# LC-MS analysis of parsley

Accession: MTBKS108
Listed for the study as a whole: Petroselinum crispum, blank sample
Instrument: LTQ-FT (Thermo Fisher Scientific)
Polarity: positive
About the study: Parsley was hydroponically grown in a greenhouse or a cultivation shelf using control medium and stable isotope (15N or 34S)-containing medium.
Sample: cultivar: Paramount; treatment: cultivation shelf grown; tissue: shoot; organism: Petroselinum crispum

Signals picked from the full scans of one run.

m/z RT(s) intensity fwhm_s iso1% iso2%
282.2799 5450 3.1e4 13 14 -
428.3387 5450 2.6e4 32 13 -
295.2273 5466 1.2e5 21 16 1
277.2167 5466 7.6e4 16 12 -
399.2521 5477 3.2e4 21 10 -
888.5375 5482 4.8e4 45 28 6
658.4195 5484 7.6e4 24 25 -
679.3495 5484 2.7e4 21 24 2
651.4294 5488 2.5e4 19 27 5
599.4123 5490 7.7e4 27 42 5
565.4069 5490 6.9e4 19 33 4
617.4234 5490 4.7e4 21 - -
635.4342 5490 2.4e4 19 31 4
581.4021 5490 2.0e4 19 33 28
615.4079 5490 1.8e4 19 28 4
282.2802 5490 1.6e4 11 - -
377.1033 5498 5.7e4 21 12 -
415.0597 5498 1.7e4 16 13 -
282.2801 5500 2.4e4 18 11 -
341.0949 5500 1.9e4 21 11 -
651.1586 5511 7.5e4 23 20 2
684.4350 5511 7.1e4 21 30 3
705.3645 5511 3.5e4 16 22 3
689.3910 5511 2.2e4 21 23 -
487.3435 5514 3.2e4 18 18 -
295.2276 5514 2.5e4 16 13 -
471.2479 5521 3.6e4 10 11 -
512.2747 5521 3.4e4 10 11 -
536.2663 5537 2.7e4 16 25 -
522.2510 5537 2.6e4 16 23 -
505.2239 5537 2.0e4 16 26 -
1071.5737 5554 6.5e4 24 190 -
555.2969 5564 3.0e4 16 20 -
726.4454 5570 2.3e4 19 32 6
750.3921 5581 1.5e4 19 27 -
327.2723 5583 7.8e4 303 15 -
394.2271 5586 2.5e4 56 - -
398.1979 5596 1.5e4 19 14 -
660.4356 5602 1.7e4 19 22 -
634.4253 5618 3.9e4 10 - -
